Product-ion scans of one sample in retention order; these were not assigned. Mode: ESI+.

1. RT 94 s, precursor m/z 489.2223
vs 50-100%: 105.0711. s 15-50%: 119.0457, 428.9985.

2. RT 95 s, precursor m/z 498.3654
vs 50-100%: 184.0733. s 15-50%: 185.0779, 186.0779. m 4-15%: 86.0975, 124.9993, 372.9691, 480.3388, 481.3778. w 0-4%: 315.2903, 445.3771.

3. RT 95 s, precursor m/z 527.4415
vs 50-100%: 527.4370. s 15-50%: 59.0626. m 4-15%: 184.0769, 327.2064, 491.3155. w 0-4%: 89.0626, 133.0897, 195.0365, 262.1838, 328.1992, 328.2337, 386.2849, 510.3762.

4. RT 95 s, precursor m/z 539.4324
vs 50-100%: 521.4176. s 15-50%: 503.4095, 504.4118, 539.4278. m 4-15%: 379.2831, 391.3580, 405.3686, 457.3945, 467.3922, 468.3867, 485.3933, 486.3976, 522.4251. w 0-4%: 375.3701.

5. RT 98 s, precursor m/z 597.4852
vs 50-100%: 597.4772. s 15-50%: 59.0628. m 4-15%: 104.1069, 496.3405, 498.3451, 535.2915, 580.1757. w 0-4%: 478.2589, 479.2664, 513.1815, 518.3015, 524.1229, 539.4030, 561.4977.

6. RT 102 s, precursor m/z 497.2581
vs 50-100%: 184.0739. s 15-50%: 104.1081, 185.0769, 479.3322. m 4-15%: 86.0979, 105.1110, 125.0003, 314.2777. w 0-4%: 166.0637, 258.1112, 313.2744, 420.2588, 495.7491.

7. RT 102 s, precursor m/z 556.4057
vs 50-100%: 371.2283, 498.3457. s 15-50%: 133.0868, 503.4120, 521.4179, 539.4195. m 4-15%: 89.0611, 177.1134, 184.0733, 327.2007, 391.3560, 480.3378, 497.3393, 526.3030.

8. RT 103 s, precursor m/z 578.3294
vs 50-100%: 520.3392, 578.3340. s 15-50%: 518.3138. m 4-15%: 104.1088, 184.0750, 459.2493, 462.2855, 480.2922, 526.3060. w 0-4%: 415.2095, 477.2498, 478.3280, 519.2616, 560.3079.

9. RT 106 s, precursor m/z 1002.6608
vs 50-100%: 1002.6577. s 15-50%: 496.3445, 991.6860. m 4-15%: 518.3261, 534.2979, 991.6484. w 0-4%: 104.1071, 459.2530, 519.3181, 534.3310, 535.3065, 536.3046, 991.6217, 992.6735.

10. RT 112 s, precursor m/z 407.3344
vs 50-100%: 239.1518, 407.3345. s 15-50%: 89.0630, 133.0854, 282.0505, 325.2329, 347.1901. m 4-15%: 149.0436, 195.0516, 208.0333, 224.0651, 281.0525, 321.2063, 347.0340.

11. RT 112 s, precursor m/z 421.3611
vs 50-100%: 421.3604. s 15-50%: 59.0639. m 4-15%: 195.0348, 257.0009, 262.9836, 314.0067, 338.9687. w 0-4%: 116.9719, 146.9832, 149.0264, 184.0682, 198.9575, 294.2805, 385.3028.

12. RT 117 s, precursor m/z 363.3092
vs 50-100%: 303.2178. s 15-50%: 195.1252, 304.2104, 321.2280, 346.0195. m 4-15%: 251.0423, 304.2399, 346.2836. w 0-4%: 117.0723, 286.2302.

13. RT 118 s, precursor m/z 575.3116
vs 50-100%: 575.3121. m 4-15%: 59.0630, 539.4501. w 0-4%: 119.0869, 173.1306, 279.2330, 389.3319, 515.2194, 517.2195, 517.3705, 557.3903, 557.4425, 557.4620, 558.2906.

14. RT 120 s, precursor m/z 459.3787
vs 50-100%: 459.3768. s 15-50%: 59.0624. m 4-15%: 319.1991, 379.3638, 401.1959, 441.3390. w 0-4%: 217.0214, 316.1820, 321.1958, 354.9899, 362.3321, 371.1783, 371.1959, 399.2806.

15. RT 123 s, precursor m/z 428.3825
vs 50-100%: 59.0623, 428.3840. s 15-50%: 271.1516, 393.3340, 411.3058. m 4-15%: 121.0640, 209.1127, 375.3238, 383.3267, 411.3315. w 0-4%: 57.0777, 368.0197, 410.2053, 411.1677.

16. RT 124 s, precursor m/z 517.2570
vs 50-100%: 119.0865, 458.2972, 517.2520. s 15-50%: 161.0194, 237.1464, 457.2560, 457.2877, 499.3723. m 4-15%: 104.1032, 105.0669, 117.0676, 328.2888, 456.9814.

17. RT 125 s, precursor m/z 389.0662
vs 50-100%: 195.0356. s 15-50%: 116.9672, 371.0552. m 4-15%: 134.9781, 389.0625.

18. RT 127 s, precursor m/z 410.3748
vs 50-100%: 410.3733. s 15-50%: 59.0630, 149.0230. m 4-15%: 393.2271. w 0-4%: 115.0781, 167.0347, 169.1752, 253.2271, 261.1452, 279.1595, 352.3249, 375.2550, 393.3065, 393.3349.

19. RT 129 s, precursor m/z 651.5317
vs 50-100%: 651.5325. s 15-50%: 59.0620. m 4-15%: 184.0730, 510.3550, 511.3646. w 0-4%: 195.0354, 319.2004, 511.3391, 511.3797, 533.3362, 538.3346, 591.3847, 616.4716, 631.4206.

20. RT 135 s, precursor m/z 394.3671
vs 50-100%: 195.1233, 377.3268. s 15-50%: 89.0609, 133.0863. m 4-15%: 151.0965, 177.1121.

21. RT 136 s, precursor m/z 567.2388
vs 50-100%: 567.2360. s 15-50%: 59.0627. m 4-15%: 509.3778. w 0-4%: 195.0352, 373.2473, 507.2674, 509.2973, 509.3579, 531.4397, 532.4451, 550.4507.

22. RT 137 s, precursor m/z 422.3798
vs 50-100%: 422.3834. s 15-50%: 195.1232. m 4-15%: 127.1120, 195.0427, 327.0479, 377.3124, 377.3293, 387.3214, 405.2155, 405.3223. w 0-4%: 149.0207, 315.0065, 369.3204, 405.2751.

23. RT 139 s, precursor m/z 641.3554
vs 50-100%: 111.0927, 641.3628. s 15-50%: 447.3387, 560.4811, 578.4815, 583.2790. m 4-15%: 217.0173, 371.0665, 447.2376, 578.4628, 581.2850, 581.3956, 623.4634, 624.4135.

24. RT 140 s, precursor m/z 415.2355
vs 50-100%: 295.1945. s 15-50%: 313.2060, 355.2149. m 4-15%: 373.2241. w 0-4%: 296.1974, 303.0822.

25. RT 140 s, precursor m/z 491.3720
vs 50-100%: 491.3681. m 4-15%: 195.0362, 239.1657, 267.1922, 323.1070. w 0-4%: 116.9708, 211.1305, 235.0812, 435.2484.

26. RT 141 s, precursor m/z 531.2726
vs 50-100%: 531.2734. s 15-50%: 119.0858. m 4-15%: 133.0661, 235.1488, 307.1115, 397.2090. w 0-4%: 135.0757, 217.0238, 263.1271, 279.1297, 397.1938, 411.1797, 411.1914, 472.3132.

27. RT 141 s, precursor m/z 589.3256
vs 50-100%: 589.3267. m 4-15%: 59.0631. w 0-4%: 531.2668.

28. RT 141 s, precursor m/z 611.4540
vs 50-100%: 295.1942, 551.4370, 576.4688. s 15-50%: 279.2321, 313.2058, 355.2215, 558.4634, 569.4482, 594.4828, 611.4517. m 4-15%: 280.2331, 404.3581, 509.2507, 540.4486.

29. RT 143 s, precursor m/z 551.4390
vs 50-100%: 295.1942, 534.2944, 551.4365. s 15-50%: 119.0853, 120.0894, 237.1637, 238.1676, 313.2057, 414.2011, 533.4636. m 4-15%: 59.0622, 133.0704, 184.0736, 491.2330.

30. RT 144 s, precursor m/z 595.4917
vs 50-100%: 559.4672, 577.4802, 595.4874. s 15-50%: 279.2320, 391.3560, 401.1971, 405.3710, 435.3473, 560.4774. m 4-15%: 395.3262, 477.3976, 535.1968, 541.4538, 578.4886.

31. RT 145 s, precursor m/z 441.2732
vs 50-100%: 59.0623, 321.2149, 383.3091. s 15-50%: 153.0080, 380.9629, 381.2160, 406.3469. m 4-15%: 195.0300, 298.9750, 299.1891, 364.1956, 388.3294, 406.2661, 424.2821.

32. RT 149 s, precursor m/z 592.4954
vs 50-100%: 557.4538. s 15-50%: 539.4441, 575.4675. m 4-15%: 59.0629, 279.2310, 389.3412, 403.3539, 461.3677, 521.4257, 534.3529, 534.3865. w 0-4%: 265.2141, 521.4459, 543.3483.

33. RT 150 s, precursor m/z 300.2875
vs 50-100%: 259.0766, 283.1786, 283.2639. s 15-50%: 155.1443, 187.0066, 265.1776, 265.2087, 282.2825, 283.2247. m 4-15%: 55.0660, 89.0580, 109.0648, 130.9420, 239.0160.

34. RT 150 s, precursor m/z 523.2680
vs 50-100%: 403.2092, 505.4273, 523.2719. s 15-50%: 59.0652, 184.0752, 345.2770, 463.2455, 481.2232, 487.4289, 505.3381. m 4-15%: 104.1103, 105.1107, 237.1868, 403.2343.

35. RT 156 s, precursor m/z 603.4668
vs 50-100%: 321.2103, 603.4672. m 4-15%: 339.2228, 543.2304. w 0-4%: 59.0623, 487.2794, 501.3776, 543.3713, 545.4155, 546.3419.

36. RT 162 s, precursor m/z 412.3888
vs 50-100%: 59.0630, 412.3915. s 15-50%: 293.0050, 353.2684. m 4-15%: 134.0714, 217.0183, 218.0222, 232.9858, 250.9960. w 0-4%: 100.1115, 217.0306.

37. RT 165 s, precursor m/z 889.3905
vs 50-100%: 253.0877. s 15-50%: 195.0362, 695.3546, 889.3838. m 4-15%: 59.0622. w 0-4%: 831.3116.

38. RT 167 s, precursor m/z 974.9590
vs 50-100%: 637.3024, 659.2896, 974.9595. m 4-15%: 338.3010, 525.1804, 581.2360, 638.2998, 638.3204, 639.3173, 644.3159, 654.3390, 662.3052, 966.4600. w 0-4%: 655.3368.

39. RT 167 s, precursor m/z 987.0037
vs 50-100%: 637.3080, 638.3052, 639.3102. s 15-50%: 582.2508, 654.3300, 655.3336, 656.3398. m 4-15%: 581.2407, 583.2456, 656.8107, 659.2880, 682.3613, 683.3687, 821.9487.

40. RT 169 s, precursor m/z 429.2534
vs 50-100%: 295.1944, 429.2511. s 15-50%: 313.2044. m 4-15%: 369.2290. w 0-4%: 331.2151, 351.2195.

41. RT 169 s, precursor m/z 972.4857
vs 50-100%: 637.3037. s 15-50%: 353.2690, 654.3291. m 4-15%: 581.2305, 581.2532. w 0-4%: 480.0197, 525.1650, 638.2689, 638.3010.

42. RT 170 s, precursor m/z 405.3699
vs 50-100%: 405.3686. s 15-50%: 59.0625. m 4-15%: 195.0367, 296.2291. w 0-4%: 149.0228, 370.2982, 387.3251, 388.1728.

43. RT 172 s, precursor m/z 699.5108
vs 50-100%: 699.5084. s 15-50%: 295.1933, 369.2391, 387.2418, 607.4496, 625.4682. m 4-15%: 313.2077, 429.2521, 461.2739, 607.4807, 639.3071, 639.4902, 643.4802. w 0-4%: 639.4658.

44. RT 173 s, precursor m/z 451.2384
vs 50-100%: 59.0622, 213.0041, 369.2414, 377.1975. s 15-50%: 195.0365, 279.2268, 347.2527, 371.2798, 377.2194, 390.9560, 390.9769, 391.2072, 415.3520, 433.3690.

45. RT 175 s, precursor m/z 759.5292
vs 50-100%: 429.2513, 759.5350. s 15-50%: 295.1928, 699.5057. m 4-15%: 184.0735, 313.2074, 369.2301, 387.2398, 607.4507, 625.4665. w 0-4%: 371.0499, 447.2709, 504.1149.

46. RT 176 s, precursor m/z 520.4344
vs 50-100%: 503.4091, 520.4315. s 15-50%: 184.0744, 223.1738, 279.2318, 467.3805, 485.3939, 503.3001. m 4-15%: 121.1026, 251.2025, 325.2820, 326.2831, 355.2661, 485.4237.

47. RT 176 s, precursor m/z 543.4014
vs 50-100%: 543.3993. m 4-15%: 329.2099, 379.3057, 379.3799, 526.4239. w 0-4%: 245.1522, 379.2713.

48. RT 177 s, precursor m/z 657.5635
vs 50-100%: 657.5653. s 15-50%: 640.3137. m 4-15%: 59.0627, 584.2541, 599.4383, 621.4448. w 0-4%: 195.0332, 301.1456, 375.1819, 377.1967, 395.2051, 463.2084, 463.3177, 583.2495.

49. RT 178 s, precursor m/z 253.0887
vs 50-100%: 116.9680, 195.0363. s 15-50%: 59.0626. m 4-15%: 134.9778, 253.0914. w 0-4%: 88.9375, 114.9537, 152.9890.

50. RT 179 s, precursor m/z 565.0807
vs 50-100%: 371.0548. s 15-50%: 195.0377. m 4-15%: 268.9474, 310.9912, 329.0093. w 0-4%: 116.9681, 353.0421.

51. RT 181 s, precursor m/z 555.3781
vs 50-100%: 356.0698, 372.1007, 555.3820. s 15-50%: 223.0622, 224.0620, 267.9992, 281.0476, 355.0726, 371.1041, 520.1371. m 4-15%: 59.0618, 207.0337, 297.0815, 538.1268.

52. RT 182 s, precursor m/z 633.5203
vs 50-100%: 633.5139. s 15-50%: 59.0618. m 4-15%: 195.0349, 353.1996, 371.2157. w 0-4%: 277.1012, 353.1841, 379.2711, 437.1852, 531.2540, 532.2678, 597.4392.

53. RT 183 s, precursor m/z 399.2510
vs 50-100%: 296.2924, 299.1642, 338.9703. s 15-50%: 199.0742, 296.3029, 338.9909, 381.2768, 381.3071. m 4-15%: 57.0726, 59.0638, 143.0101.

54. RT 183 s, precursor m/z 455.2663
vs 50-100%: 321.2118, 455.2667. s 15-50%: 395.2408. m 4-15%: 339.2141. w 0-4%: 131.0007, 261.1155, 320.1912, 335.0527, 339.2321, 397.3225, 397.3430.

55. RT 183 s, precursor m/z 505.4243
vs 50-100%: 505.4230. s 15-50%: 487.4215. m 4-15%: 195.0411, 445.0233, 451.4055, 469.4156. w 0-4%: 59.0578, 59.0651, 311.3160, 393.3014, 421.3469.

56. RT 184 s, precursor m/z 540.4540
vs 50-100%: 505.4279, 540.4484. s 15-50%: 251.1984, 327.2007, 469.4031, 487.4119, 523.4373. m 4-15%: 89.0622, 133.0857, 177.1130, 405.3471, 459.4061, 459.4317, 523.2664.

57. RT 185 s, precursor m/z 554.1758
vs 50-100%: 355.0717, 371.1028. s 15-50%: 223.0647, 266.9983, 281.0521. m 4-15%: 207.0304, 285.0101, 297.0840, 299.0650, 420.1852, 537.1442, 554.1755. w 0-4%: 73.0486, 537.4388.

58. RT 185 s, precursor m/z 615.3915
vs 50-100%: 281.2460, 282.2509, 317.2687, 318.2705, 580.5060, 615.3891. s 15-50%: 263.2371, 264.2396, 299.2590, 300.2628, 562.4944, 598.5142. m 4-15%: 245.2294, 246.2303.

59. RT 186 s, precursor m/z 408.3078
vs 50-100%: 221.1753, 250.1778, 408.3093. s 15-50%: 266.1724, 362.3001, 406.2942. m 4-15%: 81.0195, 150.0890, 164.1055, 178.1194, 192.1355, 195.1206, 206.1512, 248.1603.

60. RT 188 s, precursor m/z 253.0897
vs 50-100%: 116.9675, 195.0353. s 15-50%: 59.0627. m 4-15%: 134.9779, 253.0888. w 0-4%: 114.9513, 152.9883.

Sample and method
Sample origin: Homo sapiens
Sample: material: fasted plasma; clinical group: bipolar disorder (type I); method: positive mode QTOF
Title: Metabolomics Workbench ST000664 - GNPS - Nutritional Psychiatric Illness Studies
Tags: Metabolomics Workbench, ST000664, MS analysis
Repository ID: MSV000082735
